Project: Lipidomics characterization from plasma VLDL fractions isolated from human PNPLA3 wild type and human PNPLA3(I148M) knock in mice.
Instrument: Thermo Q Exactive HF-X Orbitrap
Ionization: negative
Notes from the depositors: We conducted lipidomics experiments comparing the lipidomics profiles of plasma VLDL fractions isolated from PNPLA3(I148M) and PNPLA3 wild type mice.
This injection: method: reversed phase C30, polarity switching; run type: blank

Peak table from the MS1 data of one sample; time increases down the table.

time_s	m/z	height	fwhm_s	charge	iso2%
530	357.9048	8.8e4	24	-	-
530	272.0509	8.4e4	23	-	-
531	688.9576	8.2e4	5	-	-
532	236.1058	8.0e4	10	-	-
532	201.0989	7.0e4	12	-	-
532	390.8220	6.5e4	7	-	-
532	640.8100	6.2e4	9	-	-
533	247.7950	1.1e5	54	-	-
533	215.8683	9.0e4	18	-	-
533	610.8427	8.9e4	23	-	-
533	348.8574	8.8e4	39	-	-
533	230.0416	6.6e4	16	-	-
535	1666.9575	1.1e5	10	-	-
535	251.0917	9.1e4	8	-	-
535	259.9360	8.2e4	17	-	-
535	316.0966	7.0e4	8	-	-
535	920.9534	6.0e4	8	-	-
536	224.9191	1.6e5	12	-	-
536	814.6027	1.1e5	32	-	-
536	224.8034	7.7e4	20	-	-
537	372.1277	6.1e4	7	-	-
537	383.0801	9.2e4	26	-	-
538	616.8704	8.8e4	39	-	-
538	244.1139	8.2e4	4	-	-
538	245.9891	7.9e4	12	-	-
538	301.5250	7.5e4	16	-	-
539	253.1452	8.2e4	6	-	-
540	258.9165	1.4e5	81	-	-
541	282.9431	7.7e4	11	-	-
541	314.0221	7.6e4	15	-	-
541	688.9576	7.5e4	21	-	-
541	466.9446	7.3e4	13	-	-
542	316.0964	8.3e4	12	-	-
543	446.9067	8.0e4	8	-	-
543	229.0081	6.5e4	9	-	-
543	335.0515	6.3e4	6	-	-
544	602.8541	8.2e4	14	-	-
544	492.8562	8.0e4	12	-	-
544	590.8982	7.1e4	5	-	-
545	762.6031	9.9e4	12	-	-
